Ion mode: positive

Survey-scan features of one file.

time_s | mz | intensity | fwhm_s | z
890 | 284.282 | 5.0e1 | 13 | -
890 | 659.298 | 6.5e1 | 7 | -
891 | 243.879 | 1.2e2 | 48 | -
891 | 381.234 | 9.3e1 | 26 | -
891 | 783.456 | 8.0e1 | 8 | -
891 | 637.262 | 3.8e1 | 3 | -
891 | 687.276 | 6.4e1 | 4 | -
892 | 139.986 | 4.2e1 | 16 | -
892 | 691.293 | 3.8e1 | 5 | -
892 | 144.981 | 3.0e1 | 6 | -
892 | 685.281 | 6.7e1 | 5 | -
892 | 391.277 | 4.5e1 | 11 | -
893 | 143.958 | 8.2e1 | 20 | -
893 | 657.281 | 4.0e1 | 10 | -
893 | 649.395 | 7.2e1 | 9 | -
893 | 138.976 | 6.8e1 | 12 | -
893 | 635.397 | 3.2e1 | 7 | -
894 | 784.455 | 4.7e1 | 6 | -
894 | 756.543 | 3.0e1 | 3 | -
895 | 263.245 | 1.1e2 | 6 | -
895 | 349.198 | 4.1e1 | 4 | -
895 | 106.905 | 3.3e1 | 19 | -
895 | 715.180 | 3.3e1 | 19 | -
895 | 631.394 | 5.3e1 | 5 | -
896 | 845.486 | 1.2e2 | 13 | 1
896 | 748.468 | 9.6e1 | 9 | 1
896 | 799.455 | 6.9e1 | 4 | -
896 | 785.464 | 4.5e1 | 5 | -
896 | 736.482 | 3.5e1 | 8 | -
896 | 830.501 | 3.4e1 | 6 | -
896 | 748.458 | 1.0e2 | 11 | 1
896 | 840.525 | 8.4e1 | 10 | -
896 | 489.350 | 4.9e1 | 4 | -
896 | 613.467 | 3.4e1 | 5 | -
896 | 140.994 | 3.1e1 | 3 | -
896 | 754.487 | 3.0e1 | 4 | -
897 | 184.983 | 6.6e1 | 20 | -
897 | 505.229 | 4.1e1 | 11 | -
897 | 650.406 | 3.1e1 | 2 | -
897 | 676.178 | 9.3e1 | 4 | -
897 | 628.464 | 5.5e1 | 3 | -
897 | 504.229 | 4.8e1 | 12 | -
897 | 610.438 | 3.9e1 | 5 | -
897 | 145.953 | 3.6e1 | 15 | -
897 | 336.316 | 3.6e1 | 5 | -
898 | 612.454 | 6.4e1 | 3 | -
898 | 753.487 | 3.5e1 | 6 | -
898 | 771.489 | 7.2e1 | 19 | -
898 | 753.259 | 4.2e1 | 6 | -
899 | 691.248 | 8.4e1 | 9 | -
899 | 675.254 | 5.7e1 | 4 | -
899 | 625.398 | 5.5e1 | 5 | -
899 | 789.501 | 4.0e1 | 7 | -
899 | 1295.488 | 3.4e1 | 4 | -
899 | 186.980 | 3.3e1 | 6 | -
899 | 707.242 | 4.9e1 | 5 | -
899 | 933.538 | 4.1e1 | 9 | -
899 | 354.322 | 4.1e1 | 5 | -
899 | 763.184 | 4.0e1 | 4 | -
900 | 640.270 | 1.3e2 | 12 | -
900 | 622.671 | 1.1e2 | 5 | -
900 | 731.248 | 5.3e1 | 3 | -
900 | 762.193 | 5.0e1 | 4 | -
900 | 959.342 | 4.5e1 | 7 | -
900 | 658.255 | 4.2e1 | 3 | -
900 | 749.244 | 4.2e1 | 3 | -
900 | 1305.495 | 4.2e1 | 5 | -
900 | 504.735 | 3.0e1 | 3 | -
900 | 1255.494 | 1.3e2 | 9 | 1
900 | 1279.479 | 1.1e2 | 10 | 1
900 | 1289.493 | 8.6e1 | 9 | 1
900 | 1291.515 | 7.9e1 | 5 | 1
900 | 735.246 | 7.0e1 | 5 | -
900 | 626.444 | 7.0e1 | 8 | -
900 | 1308.511 | 6.6e1 | 8 | 1
900 | 727.153 | 6.3e1 | 6 | -
900 | 733.252 | 5.4e1 | 6 | -
900 | 753.246 | 4.7e1 | 8 | -
900 | 662.288 | 4.5e1 | 5 | -
900 | 988.599 | 4.0e1 | 5 | -
900 | 1312.501 | 3.7e1 | 7 | 1
900 | 1348.436 | 3.4e1 | 6 | -
900 | 101.964 | 3.1e1 | 15 | -
900 | 1339.489 | 3.0e1 | 5 | -
901 | 1245.054 | 1.3e2 | 4 | -
901 | 1273.513 | 1.2e2 | 10 | 1
901 | 529.377 | 1.1e2 | 19 | -
901 | 1271.487 | 6.0e1 | 8 | 1
901 | 1401.736 | 6.0e1 | 7 | -
901 | 1314.534 | 4.9e1 | 2 | -
901 | 679.295 | 4.6e1 | 4 | -
901 | 739.281 | 4.1e1 | 4 | -
901 | 1323.491 | 3.9e1 | 4 | -
901 | 489.347 | 3.8e1 | 9 | -
901 | 1350.437 | 3.7e1 | 4 | -
901 | 609.439 | 1.1e2 | 12 | -
901 | 668.246 | 1.1e2 | 11 | -
901 | 609.257 | 1.1e2 | 7 | 1
901 | 715.252 | 1.0e2 | 8 | -
901 | 683.252 | 1.0e2 | 8 | 1
901 | 692.262 | 8.4e1 | 7 | -
901 | 409.191 | 6.9e1 | 8 | -
901 | 696.286 | 6.1e1 | 10 | -
901 | 1589.818 | 5.9e1 | 5 | 1
901 | 959.838 | 5.0e1 | 8 | -
901 | 646.390 | 4.8e1 | 4 | 1
901 | 1347.407 | 4.6e1 | 6 | -
901 | 1239.487 | 3.9e1 | 5 | -
902 | 710.268 | 1.1e2 | 8 | 1
902 | 645.395 | 9.8e1 | 6 | -
902 | 1274.497 | 9.3e1 | 6 | -
902 | 742.262 | 8.2e1 | 9 | -
902 | 682.245 | 7.9e1 | 6 | -
902 | 663.398 | 7.8e1 | 8 | -
902 | 607.277 | 6.4e1 | 9 | -
902 | 738.262 | 6.1e1 | 7 | -
902 | 725.453 | 5.2e1 | 3 | -
902 | 706.273 | 5.0e1 | 5 | -
902 | 541.374 | 5.0e1 | 8 | -
902 | 410.192 | 4.2e1 | 6 | -
902 | 740.279 | 4.1e1 | 5 | -
902 | 760.262 | 3.9e1 | 4 | -
902 | 754.259 | 3.5e1 | 7 | -
902 | 418.197 | 3.1e1 | 7 | -
902 | 602.427 | 3.1e1 | 5 | -
902 | 1399.735 | 1.2e2 | 7 | 1
902 | 1007.516 | 8.9e1 | 12 | 1
902 | 628.466 | 6.9e1 | 5 | -
902 | 693.263 | 6.2e1 | 6 | -
902 | 729.163 | 5.9e1 | 9 | -
902 | 743.252 | 5.3e1 | 5 | -
902 | 988.586 | 4.3e1 | 5 | -
902 | 531.365 | 4.2e1 | 10 | -
902 | 664.409 | 4.0e1 | 9 | -
902 | 1314.511 | 3.6e1 | 4 | -
902 | 589.232 | 3.5e1 | 4 | -
902 | 642.258 | 3.2e1 | 6 | -
902 | 140.972 | 3.1e1 | 4 | -
903 | 681.251 | 9.4e1 | 4 | -
903 | 597.398 | 7.7e1 | 10 | -
903 | 1247.896 | 5.3e1 | 4 | -
903 | 715.397 | 5.0e1 | 8 | -
903 | 1277.523 | 4.7e1 | 7 | -
903 | 772.491 | 4.4e1 | 13 | -
903 | 530.381 | 4.4e1 | 11 | -
903 | 723.243 | 4.3e1 | 4 | -
903 | 307.221 | 4.3e1 | 8 | -
903 | 519.357 | 4.2e1 | 5 | -
903 | 880.552 | 4.2e1 | 5 | -
903 | 1249.521 | 3.8e1 | 4 | -
903 | 812.537 | 3.7e1 | 5 | -
903 | 761.473 | 1.2e2 | 8 | 1
903 | 313.264 | 1.2e2 | 4 | -
903 | 737.271 | 1.1e2 | 4 | -
903 | 622.662 | 1.0e2 | 7 | -
903 | 582.412 | 9.9e1 | 8 | -
903 | 681.239 | 9.7e1 | 8 | -
903 | 825.540 | 9.4e1 | 6 | 1
903 | 731.244 | 6.7e1 | 5 | -
903 | 621.645 | 6.6e1 | 9 | -
903 | 716.259 | 5.8e1 | 8 | -
903 | 469.271 | 5.0e1 | 9 | -
903 | 713.278 | 4.6e1 | 4 | -
903 | 1339.518 | 3.5e1 | 4 | -
904 | 695.280 | 1.2e2 | 11 | -
904 | 717.254 | 9.8e1 | 8 | -
904 | 879.538 | 5.2e1 | 6 | -
904 | 712.281 | 4.9e1 | 9 | -
904 | 774.513 | 4.7e1 | 4 | -
904 | 744.266 | 4.5e1 | 6 | -
904 | 665.256 | 4.2e1 | 8 | -
904 | 608.267 | 3.8e1 | 9 | -
904 | 798.510 | 1.3e2 | 8 | -
904 | 660.237 | 8.7e1 | 10 | -
904 | 700.260 | 7.6e1 | 10 | -
904 | 822.524 | 7.5e1 | 4 | 1
904 | 697.246 | 6.4e1 | 4 | -
904 | 667.232 | 6.2e1 | 4 | -
904 | 598.412 | 5.3e1 | 9 | -
905 | 624.886 | 9.5e1 | 8 | -
905 | 804.474 | 6.9e1 | 3 | -
905 | 513.344 | 6.5e1 | 4 | -
905 | 698.247 | 6.3e1 | 13 | -
905 | 613.464 | 5.8e1 | 9 | -
905 | 728.263 | 5.4e1 | 6 | -
905 | 628.481 | 4.7e1 | 4 | -
905 | 724.246 | 4.3e1 | 5 | -
905 | 409.687 | 3.8e1 | 4 | -
905 | 809.530 | 6.9e1 | 7 | -
905 | 101.505 | 6.2e1 | 41 | -
905 | 503.342 | 5.9e1 | 3 | -
905 | 101.007 | 5.7e1 | 37 | -
905 | 662.276 | 4.3e1 | 4 | -
905 | 1383.745 | 4.3e1 | 4 | 1
905 | 636.424 | 3.4e1 | 3 | -
906 | 100.010 | 8.1e1 | 42 | -
906 | 863.539 | 3.7e1 | 3 | -
906 | 675.238 | 6.1e1 | 4 | -
906 | 661.231 | 4.5e1 | 4 | -
906 | 990.532 | 3.4e1 | 7 | -
906 | 627.106 | 3.4e1 | 4 | -
907 | 678.185 | 8.5e1 | 8 | -
907 | 138.977 | 8.2e1 | 38 | -
907 | 865.411 | 4.0e1 | 4 | -
907 | 723.258 | 3.7e1 | 5 | -
907 | 665.395 | 3.4e1 | 6 | -
907 | 808.536 | 1.1e2 | 7 | -
907 | 597.406 | 9.7e1 | 8 | -
907 | 645.251 | 6.4e1 | 18 | -
907 | 755.493 | 5.9e1 | 5 | -
907 | 756.531 | 5.8e1 | 9 | -
907 | 496.230 | 4.3e1 | 11 | 2
907 | 497.232 | 3.5e1 | 6 | -
907 | 858.423 | 3.2e1 | 6 | -
907 | 847.491 | 3.1e1 | 9 | -
908 | 759.423 | 1.1e2 | 3 | -
908 | 402.192 | 6.9e1 | 9 | 2
908 | 783.469 | 5.7e1 | 6 | -
908 | 503.330 | 4.7e1 | 4 | -
908 | 631.396 | 3.6e1 | 5 | -
908 | 815.434 | 8.7e1 | 3 | 1
908 | 709.456 | 6.2e1 | 6 | 1
908 | 804.461 | 5.4e1 | 5 | -
908 | 861.468 | 5.3e1 | 9 | -
908 | 820.436 | 4.6e1 | 3 | -
908 | 949.505 | 3.4e1 | 6 | -
908 | 517.349 | 3.0e1 | 5 | -
909 | 401.193 | 1.2e2 | 6 | 2
909 | 649.400 | 6.4e1 | 28 | -
909 | 792.481 | 5.5e1 | 3 | -
909 | 691.435 | 5.2e1 | 13 | -
909 | 383.245 | 4.5e1 | 8 | -
909 | 557.373 | 4.1e1 | 8 | -
909 | 477.313 | 3.5e1 | 4 | -
909 | 112.515 | 3.1e1 | 9 | -
909 | 636.414 | 6.5e1 | 8 | -
909 | 106.905 | 5.7e1 | 11 | -
909 | 619.412 | 4.0e1 | 3 | -
909 | 806.517 | 3.0e1 | 4 | -
910 | 756.520 | 6.8e1 | 5 | -
910 | 273.251 | 5.5e1 | 8 | -
910 | 719.404 | 5.2e1 | 4 | -
910 | 665.382 | 5.2e1 | 5 | -
910 | 692.421 | 5.1e1 | 3 | -
910 | 245.874 | 5.0e1 | 11 | -
910 | 111.518 | 4.8e1 | 33 | -
910 | 531.379 | 3.3e1 | 5 | -
910 | 467.234 | 3.1e1 | 3 | -
910 | 529.383 | 7.6e1 | 5 | -
910 | 177.051 | 6.6e1 | 52 | -
910 | 640.274 | 5.8e1 | 5 | -
910 | 184.980 | 5.7e1 | 6 | -
910 | 661.247 | 3.6e1 | 5 | -
910 | 451.350 | 3.4e1 | 6 | -
910 | 632.389 | 3.2e1 | 3 | -
910 | 971.606 | 3.0e1 | 5 | -
911 | 685.256 | 9.1e1 | 4 | -
911 | 715.185 | 3.8e1 | 6 | -
911 | 181.119 | 3.0e1 | 11 | -
911 | 184.983 | 6.3e1 | 18 | -
911 | 673.429 | 4.7e1 | 6 | -
911 | 631.384 | 4.6e1 | 5 | -
911 | 505.227 | 3.7e1 | 5 | -
911 | 650.407 | 3.4e1 | 13 | -
911 | 639.401 | 3.2e1 | 10 | -
912 | 115.963 | 1.1e2 | 34 | -
912 | 691.278 | 1.1e2 | 6 | -
912 | 243.879 | 1.0e2 | 27 | -
912 | 686.260 | 7.5e1 | 9 | -
912 | 117.959 | 5.6e1 | 29 | -
912 | 647.386 | 3.9e1 | 4 | -
912 | 708.277 | 3.4e1 | 3 | -
912 | 315.189 | 3.3e1 | 9 | -
912 | 282.215 | 3.2e1 | 4 | -
912 | 825.538 | 1.0e2 | 11 | -
912 | 673.270 | 8.0e1 | 3 | -
912 | 381.231 | 5.8e1 | 9 | -
912 | 719.274 | 5.7e1 | 4 | -
912 | 1209.485 | 5.1e1 | 6 | 1
912 | 683.263 | 3.4e1 | 3 | -
912 | 282.211 | 3.4e1 | 5 | -
912 | 732.546 | 3.4e1 | 8 | -
912 | 832.493 | 3.3e1 | 3 | -
912 | 788.488 | 3.2e1 | 4 | -
913 | 605.228 | 7.9e1 | 4 | -
913 | 295.115 | 5.0e1 | 7 | -
913 | 712.437 | 4.2e1 | 5 | -
913 | 691.424 | 4.1e1 | 6 | -
913 | 735.265 | 4.0e1 | 5 | -
913 | 699.386 | 3.8e1 | 6 | -
913 | 989.511 | 7.3e1 | 7 | 1
913 | 692.280 | 4.8e1 | 5 | -
913 | 101.963 | 3.8e1 | 10 | -
913 | 1210.504 | 3.6e1 | 7 | 1
914 | 702.459 | 8.6e1 | 10 | 1
914 | 703.275 | 6.5e1 | 5 | -
914 | 504.230 | 5.6e1 | 9 | -
914 | 673.419 | 5.0e1 | 14 | 1
914 | 672.415 | 4.9e1 | 5 | -
914 | 747.483 | 4.2e1 | 3 | -
914 | 404.218 | 3.8e1 | 5 | -
914 | 968.580 | 1.2e2 | 9 | 1
914 | 272.114 | 6.1e1 | 8 | -
914 | 804.483 | 5.5e1 | 3 | -
914 | 265.105 | 5.5e1 | 6 | -
914 | 759.407 | 5.0e1 | 4 | -
914 | 810.387 | 4.8e1 | 4 | -
914 | 606.246 | 4.6e1 | 5 | -
914 | 632.395 | 3.6e1 | 8 | -
914 | 102.086 | 3.1e1 | 5 | -
914 | 573.373 | 3.0e1 | 4 | -
915 | 689.265 | 7.9e1 | 6 | -
915 | 672.271 | 7.6e1 | 8 | -
915 | 793.517 | 7.0e1 | 5 | -
915 | 884.482 | 5.3e1 | 8 | -
915 | 307.221 | 3.6e1 | 6 | -
915 | 947.474 | 3.5e1 | 4 | -
915 | 541.383 | 3.2e1 | 3 | -
915 | 865.393 | 3.2e1 | 9 | -
915 | 608.259 | 1.1e2 | 8 | -
915 | 790.463 | 1.1e2 | 4 | -
915 | 861.520 | 1.1e2 | 5 | -
915 | 627.266 | 1.1e2 | 7 | -
915 | 645.382 | 7.5e1 | 4 | -
915 | 699.398 | 6.9e1 | 5 | -
915 | 475.296 | 6.8e1 | 7 | -
915 | 663.395 | 6.5e1 | 7 | -
915 | 1214.523 | 5.8e1 | 5 | -
915 | 676.262 | 4.8e1 | 7 | -
915 | 963.326 | 3.9e1 | 6 | -
915 | 349.124 | 3.0e1 | 7 | -
915 | 858.422 | 3.0e1 | 4 | -
916 | 743.458 | 1.3e2 | 6 | -
916 | 409.189 | 1.2e2 | 7 | 2
916 | 775.416 | 1.1e2 | 6 | -
916 | 618.418 | 9.1e1 | 4 | -
916 | 767.476 | 8.9e1 | 6 | -
916 | 673.264 | 8.6e1 | 6 | 1
916 | 685.243 | 7.0e1 | 5 | -
916 | 410.188 | 6.1e1 | 4 | 1
916 | 771.468 | 5.6e1 | 5 | -
916 | 519.378 | 5.5e1 | 7 | -
916 | 272.109 | 5.3e1 | 7 | -
916 | 631.397 | 4.0e1 | 5 | -
916 | 270.271 | 3.9e1 | 10 | -
916 | 531.364 | 3.2e1 | 7 | -
916 | 607.258 | 1.3e2 | 7 | -
916 | 633.408 | 1.1e2 | 16 | 1
916 | 791.406 | 1.0e2 | 6 | -
916 | 640.250 | 9.1e1 | 4 | -
916 | 149.020 | 7.4e1 | 19 | -
916 | 615.242 | 7.2e1 | 5 | -
916 | 644.259 | 6.4e1 | 7 | -
916 | 705.390 | 6.0e1 | 6 | -
916 | 317.203 | 5.2e1 | 10 | -
916 | 1185.538 | 5.2e1 | 4 | -
916 | 628.277 | 4.2e1 | 8 | -
916 | 381.239 | 4.1e1 | 6 | -
916 | 811.377 | 3.5e1 | 5 | -
917 | 594.823 | 9.6e1 | 5 | -
917 | 758.400 | 8.9e1 | 6 | -
917 | 1213.518 | 8.3e1 | 6 | -
917 | 602.421 | 4.3e1 | 10 | -
917 | 661.404 | 3.5e1 | 5 | -
917 | 593.842 | 1.3e2 | 4 | -
917 | 640.260 | 1.1e2 | 11 | -
917 | 143.957 | 8.4e1 | 43 | -
917 | 555.360 | 8.3e1 | 7 | -
917 | 711.346 | 6.8e1 | 8 | -
917 | 545.375 | 3.5e1 | 4 | -
917 | 690.264 | 3.3e1 | 5 | -
917 | 667.284 | 3.0e1 | 4 | -
918 | 828.506 | 1.1e2 | 6 | -
918 | 677.347 | 9.0e1 | 8 | -
918 | 571.459 | 9.0e1 | 9 | -
918 | 610.265 | 8.5e1 | 9 | -
918 | 383.251 | 6.1e1 | 11 | -
918 | 594.662 | 5.9e1 | 5 | -
918 | 597.424 | 5.8e1 | 4 | -
918 | 729.370 | 5.6e1 | 3 | -
918 | 828.518 | 1.2e2 | 6 | -
918 | 627.448 | 9.4e1 | 3 | -
918 | 615.251 | 9.0e1 | 9 | -
918 | 823.529 | 4.2e1 | 4 | -
918 | 616.244 | 4.1e1 | 5 | -
919 | 706.402 | 5.9e1 | 13 | -
919 | 691.251 | 4.4e1 | 4 | -
919 | 405.212 | 3.8e1 | 5 | -
919 | 611.273 | 1.1e2 | 7 | -
919 | 660.412 | 4.8e1 | 10 | -
919 | 317.205 | 4.3e1 | 7 | -
919 | 262.247 | 4.3e1 | 12 | -
920 | 404.714 | 3.8e1 | 13 | -
920 | 661.258 | 3.4e1 | 2 | -
920 | 1005.560 | 1.2e2 | 6 | 1
920 | 591.483 | 5.6e1 | 15 | -
920 | 720.419 | 4.6e1 | 7 | -
921 | 1000.597 | 6.2e1 | 6 | 1
921 | 826.517 | 3.1e1 | 5 | -
921 | 705.402 | 1.0e2 | 13 | -
